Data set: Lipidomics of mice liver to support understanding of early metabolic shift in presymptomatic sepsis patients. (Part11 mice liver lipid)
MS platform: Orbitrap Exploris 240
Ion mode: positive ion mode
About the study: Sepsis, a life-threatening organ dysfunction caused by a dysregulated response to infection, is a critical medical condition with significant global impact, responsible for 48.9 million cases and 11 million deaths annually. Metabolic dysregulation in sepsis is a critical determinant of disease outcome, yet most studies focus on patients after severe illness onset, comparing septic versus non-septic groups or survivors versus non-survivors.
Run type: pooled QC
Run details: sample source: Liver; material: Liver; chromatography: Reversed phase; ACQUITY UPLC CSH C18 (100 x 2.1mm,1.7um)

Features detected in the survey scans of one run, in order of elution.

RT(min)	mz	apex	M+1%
15.08	203.167	1.0e6	-
15.08	699.536	8.8e5	-
15.08	259.242	8.0e5	-
15.08	263.128	7.9e5	-
15.08	763.604	7.6e5	-
15.08	702.600	6.6e5	-
15.08	203.412	6.0e5	-
15.08	468.389	5.1e5	-
15.09	441.300	1.3e6	-
15.09	203.417	8.5e5	-
15.12	871.698	1.7e6	-
15.12	793.612	1.1e6	-
15.12	288.922	7.1e5	-
15.12	224.128	3.4e5	-
15.14	875.653	1.3e6	64
15.14	898.727	1.1e6	51
15.14	912.744	9.0e5	57
15.14	892.629	3.1e5	-
15.14	786.700	2.7e5	-
15.15	1491.008	4.8e5	83
15.15	1401.265	2.7e5	-
15.15	1248.250	2.2e5	-
15.15	968.824	1.9e5	-
15.16	723.582	5.7e5	-
15.16	1041.773	1.9e5	-
15.17	1054.297	5.5e5	-
15.18	1055.298	6.3e5	97
15.19	1440.991	4.1e5	80
15.19	991.273	2.2e5	85
15.20	757.649	5.6e5	-
15.20	1039.358	1.9e5	86
15.21	1471.960	1.7e6	96
15.21	759.673	1.1e6	23
15.21	1449.980	9.3e5	91
15.21	745.657	9.0e5	35
15.21	1292.384	4.3e5	119
15.21	1130.873	4.3e5	70
15.21	892.718	3.9e5	62
15.21	794.615	3.2e5	-
15.21	936.823	3.2e5	64
15.21	670.635	3.1e5	44
15.21	920.771	2.4e5	-
15.21	992.883	2.4e5	68
15.21	815.699	2.3e5	65
15.21	691.564	2.2e5	-
15.21	814.695	2.2e5	-
15.21	710.395	2.1e5	37
15.21	1487.931	2.1e5	87
15.21	599.503	2.0e5	-
15.21	941.781	2.0e5	41
15.22	1493.936	4.6e5	88
15.22	864.707	4.6e5	61
15.22	675.590	3.6e5	45
15.22	838.690	2.2e5	53
15.24	885.637	2.1e5	-
15.25	828.687	5.3e5	64
15.25	841.247	3.2e5	132
15.25	1156.888	3.2e5	80
15.25	869.661	2.1e5	-
15.25	849.618	1.9e5	72
15.26	906.849	1.8e5	63
15.28	1493.022	6.0e5	80
15.28	1466.493	5.0e5	136
15.28	840.707	4.1e5	53
15.28	890.723	3.3e5	67
15.28	845.663	2.9e5	52
15.28	861.635	2.7e5	49
15.29	1452.460	2.4e5	98
15.29	911.655	2.4e5	67
15.29	896.769	1.8e5	57
15.30	866.722	3.5e5	-
15.30	1156.402	3.0e5	110
15.30	895.679	2.2e5	66
15.30	871.678	2.2e5	60
15.31	717.601	2.0e5	45
15.32	712.645	3.2e5	47
15.34	916.739	8.0e5	66
15.34	921.695	5.5e5	58
15.34	937.668	5.0e5	68
15.34	972.804	2.6e5	70
15.34	940.738	2.5e5	57
15.34	961.667	1.8e5	61
15.34	945.694	1.8e5	86
15.37	987.683	2.0e5	61
15.37	971.710	2.0e5	65
15.38	947.710	3.4e5	58
15.38	963.683	3.1e5	74
15.38	966.754	2.6e5	-
15.38	998.816	2.0e5	62
15.39	875.653	9.5e5	68
15.39	942.753	5.2e5	70
15.39	891.625	3.9e5	67
15.39	769.632	2.4e5	61
15.39	820.737	2.2e5	52
15.40	992.771	1.5e6	73
15.40	1013.699	8.9e5	76
15.40	997.726	8.6e5	71
15.40	912.744	8.0e5	66
15.40	898.729	7.3e5	61
15.40	1048.835	3.9e5	66
15.40	764.676	3.9e5	62
15.40	1443.006	2.0e5	101
15.41	1034.818	3.8e5	63
15.41	1020.801	2.9e5	76
15.41	1367.404	2.8e5	111
15.41	1366.403	1.9e5	-
15.42	878.255	7.5e5	143
15.42	1128.316	4.6e5	111
15.42	791.695	3.0e5	60
15.42	811.622	2.2e5	38
15.44	798.676	7.5e5	60
15.44	826.707	2.4e5	59
15.44	819.606	2.0e5	63
15.44	840.722	2.0e5	-
15.45	1473.976	7.9e5	92
15.45	708.512	3.7e5	-
15.45	1451.995	3.6e5	92
15.45	795.648	3.1e5	-
15.46	790.691	4.9e5	-
15.46	846.753	2.9e5	56
15.46	832.739	1.8e5	54
15.47	1484.449	1.5e6	141
15.47	816.708	1.0e6	57
15.47	1495.038	5.9e5	78
15.47	837.638	4.8e5	53
15.47	858.756	3.2e5	60
15.48	821.663	6.0e5	51
15.48	1033.783	5.2e5	68
15.48	822.712	2.8e5	71
15.48	1028.828	2.7e5	66
15.48	623.002	1.8e5	71
15.49	872.770	4.9e5	62
15.50	844.735	3.7e5	52
15.51	840.707	4.2e5	60
15.51	861.635	2.5e5	53
15.51	845.664	2.5e5	64
15.52	1231.422	2.3e5	111
15.52	1230.421	1.8e5	-
15.54	884.771	2.7e5	57
15.54	887.652	2.4e5	77
15.54	922.782	2.3e5	-
15.54	1158.906	2.0e5	65
15.54	996.797	1.9e5	68
15.55	842.723	1.2e6	61
15.55	968.770	8.3e5	65
15.55	847.678	7.5e5	62
15.55	973.726	5.7e5	63
15.55	989.699	5.3e5	69
15.55	898.784	5.3e5	62
15.55	863.651	5.2e5	65
15.55	866.724	4.3e5	57
15.55	871.681	3.6e5	44
15.55	1024.832	3.0e5	83
15.55	994.781	2.3e5	80
15.55	1010.817	1.8e5	88
15.58	873.694	1.4e6	64
15.58	915.265	1.1e6	180
15.58	889.668	9.6e5	67
15.58	913.668	6.5e5	76
15.58	910.791	4.4e5	75
15.58	934.787	3.1e5	-
15.58	919.262	2.7e5	-
15.58	481.413	1.8e5	46
15.59	892.738	1.4e6	62
15.59	924.803	9.2e5	65
15.59	897.696	8.1e5	57
15.59	884.667	2.0e5	-
15.60	948.799	5.5e5	62
15.62	899.709	1.6e6	60
15.62	915.683	1.3e6	61
15.62	950.815	1.2e6	60
15.62	923.710	1.2e6	71
15.62	939.684	1.1e6	62
15.62	960.803	4.2e5	70
15.62	921.771	2.8e5	-
15.62	935.788	2.1e5	-
15.64	1103.801	1.8e5	50
15.65	972.801	1.4e6	65
15.65	986.818	1.1e6	67
15.65	1202.333	4.0e5	102
15.66	1471.038	8.5e5	81
15.66	716.437	2.4e5	-
15.66	830.723	2.3e5	56
15.66	687.506	2.1e5	-
15.67	1475.993	3.0e5	77
15.67	801.587	2.3e5	-
15.67	614.484	2.2e5	-
15.67	672.410	2.1e5	-
15.67	753.062	2.1e5	-
15.68	921.742	1.2e6	-
15.68	907.731	1.1e6	-
15.68	906.734	9.0e5	-
15.68	722.528	4.6e5	-
15.68	964.813	3.3e5	92
15.68	440.358	2.5e5	-
15.68	1497.054	2.4e5	-
15.68	709.516	2.3e5	-
15.68	730.535	2.1e5	-
15.68	856.736	2.1e5	63
15.68	452.395	2.1e5	-
15.68	724.718	1.8e5	-
15.68	682.180	1.8e5	-
15.69	202.078	1.9e6	13
15.69	973.726	1.0e6	62
15.69	989.699	9.1e5	86
15.69	1024.832	7.1e5	85
15.69	950.802	6.7e5	-
15.69	996.796	6.2e5	55
15.69	203.086	4.9e5	-
15.69	980.827	3.9e5	54
15.69	881.833	2.9e5	-
15.69	1050.847	2.5e5	80
15.69	220.935	2.3e5	-
15.69	759.230	2.1e5	-
15.69	432.280	2.1e5	-
15.69	394.353	2.0e5	-
15.69	766.565	1.9e5	-
15.70	994.781	8.4e5	69
15.70	985.785	4.5e5	-
15.70	482.405	4.4e5	-
15.70	1010.816	3.8e5	68
15.70	796.739	3.6e5	-
15.70	999.743	3.4e5	89
15.70	735.538	2.5e5	-
15.70	771.647	1.9e5	-
15.71	740.676	4.5e5	47
15.71	1015.715	3.6e5	71
15.71	822.753	2.2e5	-
15.71	745.628	1.8e5	-
15.72	952.274	1.6e6	157
15.72	766.692	4.0e5	59
15.72	1306.441	2.6e5	56
15.72	1304.440	2.0e5	92
15.76	792.708	1.3e6	53
15.76	813.637	4.3e5	60
15.76	834.755	2.5e5	66
15.77	797.663	7.8e5	50
15.77	848.770	6.6e5	54
15.78	920.770	1.9e6	62
15.78	823.679	1.3e6	52
15.78	839.655	7.2e5	67
15.78	948.799	4.4e5	70
15.78	962.817	3.9e5	65
15.79	925.726	1.1e6	60
15.79	874.785	1.1e6	61
15.79	941.700	9.4e5	67
15.79	976.832	7.1e5	71
15.79	860.771	4.2e5	63
15.80	768.666	3.4e5	63
15.81	792.591	3.5e5	-
15.81	810.602	2.9e5	36
15.81	996.801	1.8e5	-
15.82	865.668	1.9e6	56
15.82	886.787	1.1e6	65
15.82	855.684	2.0e5	66
15.83	944.770	1.4e6	62
15.83	949.727	8.1e5	68
15.83	970.785	8.0e5	62
15.83	965.700	7.6e5	66
15.83	1000.832	4.9e5	66
15.83	975.742	4.3e5	65
15.83	991.716	4.2e5	77
15.83	986.818	2.5e5	79
15.83	1026.849	2.3e5	74
15.86	1277.354	3.5e5	93
15.86	1276.354	2.6e5	-
15.87	912.802	1.7e6	68
15.87	989.283	1.2e6	-
15.87	868.739	1.0e6	66
15.87	873.695	4.8e5	73
15.87	889.666	3.2e5	82
15.87	911.783	3.0e5	-
15.87	910.785	2.4e5	-
15.88	899.711	9.8e5	54
15.88	915.684	7.0e5	59
15.89	937.799	5.3e5	-
15.89	936.801	3.3e5	-
15.89	966.848	2.1e5	58
15.90	203.086	3.4e5	-
15.91	721.553	1.4e6	52
15.91	683.601	1.3e6	54
15.91	470.369	1.9e5	-
15.91	754.691	1.8e5	-
15.92	962.818	1.4e6	70
15.92	726.643	3.4e5	68
15.92	741.652	2.5e5	-
15.92	1379.458	1.9e5	87
15.92	770.706	1.9e5	55
15.93	1002.848	1.8e6	73
15.93	967.715	1.8e6	66
15.93	988.835	8.1e5	91
15.93	974.816	7.4e5	69
15.93	685.436	2.5e5	-
15.93	961.791	2.3e5	-
15.94	994.821	3.5e5	70
15.94	938.759	3.2e5	66
15.94	987.803	1.8e5	-
15.96	806.722	2.3e5	69
15.97	832.738	2.7e5	69
15.97	837.695	1.8e5	59
15.99	858.754	4.4e5	63
15.99	863.710	2.5e5	66
16.00	1026.293	1.2e6	166
16.00	826.729	3.3e5	58
16.00	831.684	2.8e5	68
16.01	884.768	3.2e5	61
16.01	852.745	2.8e5	60
16.01	889.724	2.0e5	65
16.02	857.699	2.9e5	61
16.02	996.799	2.2e5	78
16.03	1005.867	1.8e5	59
16.04	878.760	7.4e5	66
16.04	883.715	6.5e5	68
16.04	1350.373	2.5e5	108
16.04	954.758	2.0e5	56
16.04	970.734	2.0e5	-
16.06	901.728	1.2e6	68
16.06	794.723	1.1e6	59
16.06	917.700	9.2e5	62
16.06	943.716	8.9e5	74
16.06	768.707	4.9e5	56
16.06	938.817	4.2e5	-
16.06	899.690	4.0e5	77
16.06	934.825	3.4e5	77
16.06	836.770	2.2e5	66
16.06	910.734	2.0e5	-
16.07	927.742	1.3e6	56
16.07	952.831	9.2e5	66
16.07	978.848	8.7e5	71
16.07	850.784	7.2e5	53
16.07	799.679	5.8e5	54
16.07	964.833	4.6e5	78
16.07	904.775	3.5e5	70
16.07	824.770	3.3e5	76
16.07	815.652	2.6e5	71
16.08	930.791	4.8e5	65
16.08	935.744	3.8e5	83
16.08	951.721	2.9e5	54
16.08	986.854	2.7e5	54
16.09	841.668	1.5e6	55
16.10	862.786	1.2e6	52
16.10	909.730	3.0e5	-
16.11	887.783	2.6e5	-
16.12	1063.802	1.9e6	148
16.12	1063.302	9.1e5	-
16.12	980.807	4.3e5	76
16.12	900.279	3.2e5	59
16.12	960.838	2.2e5	61
16.12	781.581	2.2e5	-
16.13	954.791	1.5e6	76
16.13	959.747	1.1e6	62
16.13	975.720	7.5e5	63
16.13	1010.853	5.4e5	81
16.13	982.819	4.7e5	53
16.13	526.432	3.5e5	-
16.13	1001.735	2.7e5	-
16.13	996.838	2.6e5	96
16.13	724.040	2.3e5	-
16.13	760.556	1.8e5	-
16.14	202.078	2.0e6	-
16.14	700.595	3.2e5	41
16.14	1051.915	2.7e5	76
16.14	984.725	2.3e5	-
16.14	740.553	2.1e5	-
16.14	847.618	2.1e5	-
16.14	283.175	2.1e5	-
16.14	514.395	2.0e5	-
16.14	810.755	1.8e5	70
16.15	913.796	6.5e5	-
16.15	972.801	5.3e5	54
16.15	203.086	4.6e5	-
16.15	438.379	3.1e5	-
16.15	962.703	2.8e5	90
16.15	935.683	2.3e5	-
16.15	721.204	2.2e5	-
16.15	799.587	2.1e5	-
16.15	978.760	1.9e5	-
16.15	274.274	1.9e5	-
16.15	745.548	1.9e5	-
16.15	628.499	1.8e5	-
16.17	968.864	3.6e5	61
16.17	971.732	3.5e5	49
16.17	982.877	2.5e5	97
16.17	764.571	2.4e5	-
16.17	396.332	2.3e5	-
16.17	989.720	2.0e5	-
16.17	424.897	1.9e5	-
16.18	735.547	3.3e5	-
16.18	203.081	2.5e5	-
16.18	759.903	2.0e5	-
16.18	788.681	1.8e5	-
16.19	939.814	6.2e5	-
16.19	714.619	5.9e5	40
16.19	938.816	3.9e5	-
16.20	978.848	1.4e6	66
16.20	901.726	1.3e6	69
16.20	952.832	1.2e6	60
16.20	917.700	8.8e5	62
16.20	964.833	5.8e5	83
16.20	976.830	3.2e5	47
